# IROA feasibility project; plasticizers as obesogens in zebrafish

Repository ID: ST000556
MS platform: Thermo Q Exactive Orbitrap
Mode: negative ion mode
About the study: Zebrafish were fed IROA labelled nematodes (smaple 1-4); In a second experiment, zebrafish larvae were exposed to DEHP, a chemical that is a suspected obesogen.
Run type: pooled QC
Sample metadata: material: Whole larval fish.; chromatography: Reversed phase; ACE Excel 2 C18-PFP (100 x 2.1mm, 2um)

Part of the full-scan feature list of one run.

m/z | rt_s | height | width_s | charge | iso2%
113.035 | 507 | 7.3e4 | 16 | - | -
245.048 | 507 | 4.9e5 | 2 | 1 | -
483.971 | 507 | 2.4e5 | 2 | 1 | 59
384.952 | 507 | 6.8e4 | 1 | - | -
322.982 | 507 | 2.4e5 | 2 | - | -
190.051 | 507 | 1.0e5 | 2 | 1 | -
271.984 | 507 | 9.9e4 | 2 | - | -
226.018 | 507 | 6.7e4 | 2 | - | -
186.745 | 508 | 6.7e4 | 1 | - | -
109.041 | 508 | 1.3e5 | 23 | - | -
295.958 | 508 | 6.7e4 | 2 | - | -
146.939 | 508 | 1.0e5 | 19 | - | -
164.957 | 508 | 6.4e4 | 3 | - | -
253.106 | 509 | 3.3e5 | 2 | 1 | -
248.960 | 509 | 7.3e4 | 3 | - | -
215.092 | 509 | 2.5e5 | 3 | 1 | -
85.004 | 509 | 1.9e5 | 44 | - | -
146.961 | 509 | 1.4e5 | 19 | - | -
255.135 | 509 | 1.1e5 | 2 | 1 | -
257.012 | 509 | 1.1e5 | 2 | 1 | -
372.111 | 509 | 9.7e4 | 2 | 1 | -
241.107 | 509 | 9.5e4 | 2 | 1 | -
277.155 | 509 | 6.7e4 | 2 | 1 | -
232.560 | 509 | 7.9e4 | 2 | - | -
183.066 | 510 | 8.6e4 | 2 | - | -
125.035 | 510 | 7.2e4 | 14 | - | -
246.991 | 510 | 8.5e4 | 2 | - | -
316.036 | 511 | 3.1e5 | 2 | 1 | -
322.051 | 511 | 2.8e5 | 2 | 1 | -
294.112 | 511 | 1.8e5 | 2 | 2 | -
384.021 | 511 | 9.5e4 | 3 | 1 | -
509.136 | 511 | 7.6e4 | 2 | 1 | -
114.019 | 511 | 4.5e5 | 2 | - | -
71.013 | 511 | 1.2e5 | 2 | - | -
344.058 | 511 | 8.5e4 | 2 | - | -
290.040 | 511 | 1.7e5 | 3 | 1 | 33
229.017 | 511 | 1.2e5 | 2 | - | -
275.103 | 511 | 9.8e4 | 2 | - | -
157.087 | 511 | 2.3e5 | 3 | 1 | -
160.842 | 511 | 2.1e5 | 1 | - | -
162.839 | 511 | 2.1e5 | 1 | - | -
227.091 | 511 | 8.4e4 | 2 | - | -
231.709 | 511 | 8.3e4 | 2 | - | -
347.066 | 512 | 1.1e5 | 2 | 1 | -
253.085 | 512 | 1.1e5 | 2 | 1 | 34
97.065 | 512 | 9.7e4 | 2 | - | -
353.082 | 512 | 9.0e4 | 2 | - | -
201.113 | 512 | 8.4e4 | 3 | 1 | -
203.129 | 512 | 7.1e4 | 2 | - | -
241.017 | 512 | 4.2e5 | 2 | 1 | 4
243.124 | 512 | 9.6e4 | 3 | 1 | -
145.087 | 512 | 9.1e4 | 3 | 1 | -
208.062 | 512 | 6.9e4 | 2 | - | -
248.960 | 513 | 6.6e4 | 2 | - | -
121.030 | 513 | 5.4e5 | 2 | 1 | -
107.050 | 513 | 2.5e5 | 2 | 1 | -
181.014 | 513 | 8.7e4 | 2 | - | -
165.020 | 514 | 6.6e4 | 3 | - | -
263.050 | 514 | 3.2e5 | 3 | - | -
111.081 | 514 | 4.7e5 | 2 | 1 | -
391.135 | 514 | 3.8e5 | 2 | 1 | -
407.099 | 514 | 1.7e5 | 2 | - | -
271.059 | 514 | 1.1e5 | 2 | - | -
385.119 | 514 | 3.6e5 | 2 | 1 | -
209.059 | 514 | 1.7e5 | 2 | - | -
231.041 | 514 | 1.6e5 | 2 | - | -
325.021 | 514 | 1.4e5 | 3 | - | -
413.117 | 514 | 1.2e5 | 2 | - | -
173.320 | 514 | 1.1e5 | 3 | - | -
293.042 | 514 | 7.2e4 | 2 | - | -
172.840 | 514 | 6.4e4 | 2 | - | -
172.843 | 514 | 9.0e4 | 2 | - | -
173.317 | 514 | 8.1e4 | 3 | - | -
241.070 | 514 | 7.7e4 | 2 | - | -
253.022 | 514 | 6.8e4 | 3 | - | -
215.092 | 515 | 1.9e5 | 2 | 1 | -
192.018 | 515 | 6.5e4 | 2 | - | -
197.082 | 516 | 4.0e5 | 2 | 1 | -
89.024 | 517 | 1.5e5 | 25 | - | -
317.123 | 517 | 6.5e4 | 2 | 1 | -
190.928 | 517 | 1.2e5 | 19 | - | -
285.095 | 517 | 4.8e5 | 2 | 1 | 2
347.065 | 517 | 8.2e4 | 2 | 1 | -
151.039 | 517 | 7.0e4 | 2 | - | -
247.082 | 518 | 8.2e4 | 2 | 1 | -
92.007 | 518 | 7.9e4 | 3 | - | -
242.943 | 519 | 2.7e5 | 11 | 1 | -
164.957 | 519 | 6.6e4 | 11 | - | -
209.045 | 519 | 4.0e5 | 2 | 1 | -
207.011 | 519 | 4.5e5 | 2 | 1 | 5
231.124 | 519 | 3.6e5 | 2 | 1 | -
248.960 | 519 | 9.2e4 | 10 | - | -
361.224 | 519 | 6.9e4 | 2 | 1 | -
277.155 | 519 | 6.9e4 | 2 | 1 | -
192.067 | 520 | 2.7e5 | 2 | 1 | -
242.997 | 521 | 9.2e4 | 2 | 1 | -
247.072 | 521 | 3.4e5 | 2 | 2 | -
261.007 | 521 | 9.0e4 | 2 | 1 | -
280.069 | 522 | 1.8e5 | 2 | 2 | -
158.979 | 522 | 1.0e5 | 19 | - | -
227.090 | 522 | 8.2e4 | 2 | 1 | -
92.007 | 522 | 7.8e4 | 5 | - | -
164.927 | 522 | 1.8e5 | 11 | - | -
228.034 | 522 | 1.5e5 | 2 | 1 | -
245.012 | 522 | 9.1e4 | 2 | - | -
241.108 | 522 | 7.3e4 | 3 | 1 | -
449.169 | 522 | 7.1e4 | 3 | 1 | -
231.052 | 522 | 3.1e5 | 2 | 2 | -
145.087 | 523 | 7.6e4 | 3 | - | -
194.082 | 523 | 7.3e4 | 2 | 1 | -
361.224 | 523 | 1.6e5 | 3 | 1 | -
200.084 | 523 | 9.5e4 | 3 | - | -
280.097 | 523 | 7.8e4 | 2 | 2 | -
259.119 | 524 | 2.6e5 | 2 | 1 | -
190.051 | 524 | 1.8e5 | 3 | 1 | -
172.041 | 524 | 1.4e5 | 3 | 1 | -
267.084 | 524 | 8.4e4 | 2 | 1 | -
275.149 | 524 | 2.5e5 | 2 | 1 | -
233.043 | 524 | 1.8e5 | 2 | 1 | -
281.012 | 525 | 7.5e4 | 2 | 1 | -
171.066 | 525 | 5.6e5 | 7 | 1 | -
233.067 | 525 | 4.8e5 | 2 | 2 | -
255.123 | 525 | 1.8e5 | 2 | 1 | -
182.989 | 525 | 1.7e5 | 24 | - | -
229.107 | 526 | 1.1e5 | 3 | - | -
88.003 | 526 | 1.0e5 | 11 | - | -
525.192 | 526 | 2.0e5 | 2 | 1 | -
216.770 | 526 | 1.6e5 | 2 | - | -
397.149 | 526 | 1.4e5 | 2 | 1 | -
103.076 | 526 | 8.6e4 | 2 | - | -
697.300 | 526 | 8.3e4 | 2 | 1 | -
317.032 | 526 | 7.5e4 | 2 | - | -
275.066 | 526 | 4.6e5 | 2 | 1 | 33
217.441 | 526 | 2.0e5 | 2 | - | -
519.177 | 526 | 2.0e5 | 2 | 1 | -
315.084 | 526 | 1.2e5 | 2 | - | -
175.025 | 526 | 9.4e4 | 2 | - | -
691.286 | 526 | 8.6e4 | 1 | - | -
216.781 | 526 | 8.2e4 | 2 | - | -
71.049 | 526 | 1.6e5 | 2 | - | -
247.082 | 526 | 1.2e5 | 2 | - | -
263.113 | 526 | 1.1e5 | 2 | - | -
347.065 | 527 | 5.5e5 | 3 | 1 | -
302.086 | 527 | 8.8e4 | 2 | - | -
243.123 | 527 | 6.7e4 | 4 | - | -
353.082 | 527 | 3.6e5 | 3 | 1 | -
415.052 | 527 | 1.0e5 | 3 | - | -
274.070 | 527 | 9.4e4 | 2 | - | -
230.061 | 527 | 1.9e5 | 2 | 2 | -
187.097 | 527 | 8.8e4 | 5 | - | -
231.050 | 527 | 7.1e4 | 2 | 2 | -
285.133 | 529 | 9.0e4 | 3 | 1 | -
317.114 | 529 | 4.3e5 | 2 | 1 | 2
164.927 | 529 | 1.8e5 | 24 | - | -
396.038 | 530 | 6.9e4 | 2 | 1 | -
239.091 | 530 | 7.4e4 | 2 | 1 | -
260.008 | 530 | 1.4e5 | 2 | 2 | -
323.074 | 531 | 2.1e5 | 2 | 1 | -
277.070 | 531 | 1.3e5 | 2 | 1 | -
339.038 | 531 | 7.7e4 | 2 | 1 | -
211.098 | 531 | 6.7e4 | 2 | 1 | -
188.035 | 531 | 6.6e4 | 4 | 1 | -
144.012 | 531 | 2.4e5 | 3 | 1 | 4
233.067 | 531 | 1.8e5 | 2 | 2 | -
175.025 | 531 | 7.2e4 | 2 | - | -
201.077 | 532 | 1.1e5 | 2 | 1 | -
243.033 | 533 | 1.3e5 | 2 | 1 | -
273.008 | 533 | 1.1e5 | 2 | 1 | -
232.060 | 533 | 5.4e5 | 2 | 2 | -
201.114 | 533 | 1.5e5 | 3 | 1 | -
200.129 | 533 | 1.1e5 | 2 | 1 | -
195.066 | 533 | 1.8e5 | 3 | 1 | -
397.150 | 533 | 2.8e5 | 3 | 1 | 4
267.016 | 533 | 2.2e5 | 2 | 2 | -
212.003 | 533 | 2.0e5 | 2 | 1 | 4
231.124 | 533 | 6.9e4 | 3 | 1 | -
261.135 | 534 | 1.8e5 | 2 | 1 | -
189.114 | 534 | 6.7e4 | 2 | 1 | -
273.044 | 534 | 6.7e4 | 2 | 1 | -
236.093 | 534 | 4.6e5 | 2 | 1 | -
269.139 | 534 | 1.3e5 | 2 | 1 | -
257.139 | 535 | 1.5e5 | 2 | 1 | -
175.097 | 535 | 6.6e4 | 3 | - | -
280.993 | 535 | 3.0e5 | 2 | 1 | 91
214.145 | 535 | 7.3e4 | 2 | 1 | -
289.041 | 535 | 2.9e5 | 2 | 2 | -
449.132 | 535 | 1.6e5 | 2 | 1 | 12
259.053 | 535 | 1.2e5 | 2 | 2 | -
292.049 | 535 | 1.2e5 | 2 | 2 | -
199.025 | 535 | 1.1e5 | 2 | 2 | -
242.943 | 536 | 2.6e5 | 24 | - | -
96.959 | 536 | 1.4e5 | 3 | - | -
253.041 | 536 | 1.1e5 | 2 | 2 | -
471.114 | 536 | 1.1e5 | 2 | 1 | 6
224.410 | 536 | 7.3e4 | 2 | 2 | -
180.973 | 536 | 1.7e5 | 24 | - | -
387.185 | 536 | 1.0e5 | 2 | 1 | -
317.161 | 536 | 6.9e4 | 3 | 1 | -
217.144 | 536 | 8.4e4 | 2 | - | -
153.092 | 537 | 3.6e5 | 3 | 1 | -
